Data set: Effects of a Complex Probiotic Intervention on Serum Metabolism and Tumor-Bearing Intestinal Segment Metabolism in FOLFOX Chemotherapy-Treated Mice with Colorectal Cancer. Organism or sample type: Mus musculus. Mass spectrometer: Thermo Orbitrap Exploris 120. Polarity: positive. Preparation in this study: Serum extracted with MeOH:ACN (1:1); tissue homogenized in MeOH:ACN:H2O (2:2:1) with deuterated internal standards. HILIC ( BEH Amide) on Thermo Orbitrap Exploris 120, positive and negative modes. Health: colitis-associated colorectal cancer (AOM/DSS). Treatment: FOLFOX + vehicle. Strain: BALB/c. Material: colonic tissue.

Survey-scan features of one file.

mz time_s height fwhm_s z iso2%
112.050 108 2.7e6 5 - -
604.432 108 1.5e6 5 1 -
927.619 108 1.1e6 3 - -
502.326 108 1.1e6 5 - -
1001.585 108 8.9e5 4 1 -
228.097 108 8.5e5 5 - -
829.678 108 7.7e5 6 1 -
627.534 108 7.2e5 4 1 -
887.563 108 4.6e5 3 1 -
1017.560 108 4.1e5 3 - -
394.134 108 4.0e5 5 - -
384.274 108 3.3e5 4 - -
625.519 108 2.6e5 3 - -
376.123 108 2.5e5 5 - -
275.048 108 2.3e5 3 - -
1005.616 108 2.2e5 4 - -
803.662 108 2.1e5 3 - -
592.433 108 1.4e6 4 1 -
996.632 108 1.1e6 4 1 -
995.634 108 4.9e5 3 - -
1035.629 108 4.8e5 3 1 -
479.333 108 4.2e5 5 - -
900.557 108 3.7e5 3 - -
510.391 108 2.8e5 3 - -
555.305 108 2.7e5 4 - -
561.356 109 2.7e6 4 1 -
249.126 109 2.0e6 4 - -
1082.669 109 1.6e6 3 1 -
901.604 109 9.5e5 4 - -
1011.628 109 5.8e5 8 - -
594.483 109 5.4e5 4 - -
673.456 109 4.5e5 3 - -
967.604 109 4.2e5 3 1 -
468.278 109 2.5e5 7 - -
132.076 109 2.2e5 5 - -
566.417 110 1.6e6 5 1 -
977.587 110 1.6e6 4 1 -
876.557 110 1.1e6 5 1 -
450.298 110 9.0e5 5 1 -
970.614 110 8.5e5 4 1 -
276.199 110 7.1e5 3 - -
598.385 110 4.9e5 3 - -
1053.570 110 4.2e5 4 - -
1069.544 110 4.1e5 4 - -
100.039 110 3.6e5 39 - -
414.357 110 2.9e5 3 - -
596.371 110 2.8e5 3 - -
570.354 110 2.1e6 12 1 -
574.384 110 1.4e6 5 1 -
975.570 110 1.3e6 3 1 -
840.574 110 9.8e5 4 - -
564.401 110 9.0e5 4 1 -
592.468 110 8.9e5 4 - -
251.102 110 8.8e5 3 - -
274.183 110 8.3e5 3 - -
991.544 110 8.1e5 3 - -
747.602 110 7.7e5 5 1 -
745.587 110 6.9e5 5 - -
562.387 110 5.5e5 3 - -
724.528 110 3.4e5 7 - -
476.254 111 2.3e6 4 - -
875.587 111 1.5e6 3 - -
878.572 111 1.5e6 3 1 -
959.644 111 1.4e6 3 1 -
566.452 111 1.4e6 4 - -
382.259 111 1.4e6 4 - -
987.675 111 9.9e5 4 - -
316.248 111 9.1e5 5 - -
328.248 111 8.8e5 7 - -
985.661 111 8.7e5 4 1 -
1037.644 111 8.4e5 3 1 -
484.279 111 6.3e5 5 - -
810.527 111 5.3e5 3 - -
808.515 111 4.9e5 3 - -
79.953 111 3.4e5 3 - -
424.282 112 2.3e6 3 - -
717.554 112 1.6e6 3 1 -
436.282 112 1.6e6 3 - -
880.588 112 1.4e6 3 - -
492.366 112 1.3e6 3 - -
1061.643 112 9.7e5 3 - -
602.350 112 9.6e5 3 - -
1073.749 112 8.6e5 3 - -
576.236 112 6.0e5 3 - -
622.340 112 5.3e5 3 - -
130.840 112 3.6e5 3 - -
472.399 112 2.2e6 5 1 -
790.557 112 2.1e6 3 1 -
788.544 112 1.7e6 3 - -
535.353 112 1.3e6 3 2 -
534.352 112 1.2e6 3 - -
131.094 112 1.1e6 5 - -
558.355 112 1.1e6 3 - -
1067.702 112 1.1e6 4 - -
490.351 112 1.1e6 4 - -
1069.715 112 8.9e5 3 - -
606.364 112 8.7e5 3 - -
116.415 112 8.7e5 3 - -
564.438 112 8.2e5 3 - -
317.211 112 5.7e5 5 - -
131.217 112 5.0e5 3 - -
565.443 112 5.0e5 3 - -
131.090 112 4.2e5 5 - -
933.627 112 3.9e5 6 - -
80.177 112 3.5e5 3 - -
1033.718 113 1.8e6 3 - -
784.377 113 1.7e6 3 - -
466.352 113 1.6e6 4 - -
532.336 113 1.4e6 4 - -
1042.687 113 1.1e6 3 - -
580.409 113 9.8e5 3 - -
650.460 113 8.6e5 3 - -
530.324 113 8.2e5 3 - -
386.289 113 7.0e5 3 - -
1056.697 113 6.7e5 4 - -
130.590 113 5.1e5 5 - -
706.376 113 4.9e5 3 - -
116.527 113 4.9e5 3 - -
538.424 114 1.8e6 4 1 -
548.312 114 8.2e5 4 - -
113.301 114 7.0e5 3 - -
335.221 114 6.1e5 7 - -
127.516 114 5.6e5 3 - -
458.381 114 2.6e5 3 - -
559.151 114 2.3e6 7 - -
314.232 114 1.3e6 4 - -
786.401 114 8.4e5 3 1 -
138.043 114 7.7e5 7 - -
536.408 114 7.6e5 5 - -
622.430 114 5.7e5 5 - -
237.123 114 4.7e5 4 - -
302.232 114 3.5e5 3 - -
1001.653 115 2.6e6 3 1 -
110.186 115 2.4e6 3 - -
478.330 115 2.3e6 3 - -
999.636 115 2.0e6 3 1 -
507.325 115 1.6e6 3 - -
124.086 115 1.5e6 4 - -
110.298 115 1.4e6 3 - -
1013.652 115 1.1e6 3 - -
438.320 115 1.0e6 3 - -
384.273 115 9.8e5 4 - -
764.421 115 8.5e5 3 - -
354.235 115 7.4e5 5 - -
83.379 115 4.5e5 3 - -
307.055 115 4.5e5 3 - -
124.336 115 3.3e5 3 - -
342.177 115 2.6e5 7 - -
989.652 116 2.3e6 3 - -
772.385 116 9.9e5 3 - -
997.620 116 9.7e5 3 1 -
108.629 116 9.1e5 3 - -
312.216 116 8.7e5 3 - -
124.210 116 8.6e5 3 - -
124.083 116 4.9e5 5 - -
339.289 116 3.6e5 3 - -
382.146 116 2.8e5 8 - -
530.358 116 1.6e6 3 - -
705.442 116 1.4e6 3 - -
532.280 116 1.2e6 3 - -
973.624 116 1.1e6 3 1 -
574.316 116 1.1e6 3 - -
546.330 116 1.0e6 3 - -
430.352 116 1.0e6 3 - -
341.305 116 8.9e5 5 - -
949.623 117 2.7e6 3 1 -
575.124 117 2.6e6 7 1 -
492.309 117 1.4e6 3 - -
746.373 117 1.0e6 3 - -
957.589 117 6.9e5 2 - -
560.154 117 5.6e5 6 - -
116.107 117 4.1e5 3 - -
137.039 117 4.0e5 3 - -
313.098 117 2.4e5 3 - -
933.592 118 2.1e6 3 1 -
120.102 118 2.1e6 9 - -
170.117 118 2.0e6 4 - -
377.145 118 1.8e6 4 1 -
188.128 118 1.6e6 5 - -
349.096 118 1.4e6 3 - -
285.083 118 1.3e6 4 - -
500.274 118 1.0e6 3 - -
370.258 118 1.0e6 3 - -
516.248 118 7.5e5 3 - -
332.096 118 7.0e5 7 - -
314.145 118 6.0e5 9 - -
811.603 118 5.3e5 3 - -
294.090 118 5.2e5 7 - -
153.040 118 4.5e5 3 - -
137.053 118 3.5e5 3 - -
130.159 118 3.4e5 23 - -
327.141 118 3.0e5 7 - -
380.131 118 2.9e5 4 - -
103.131 118 2.8e5 14 - -
226.084 118 2.3e5 4 - -
211.039 118 2.2e5 3 - -
526.431 118 2.1e5 13 - -
584.474 118 1.9e5 5 - -
504.342 118 2.7e6 3 1 -
436.282 118 1.5e6 3 - -
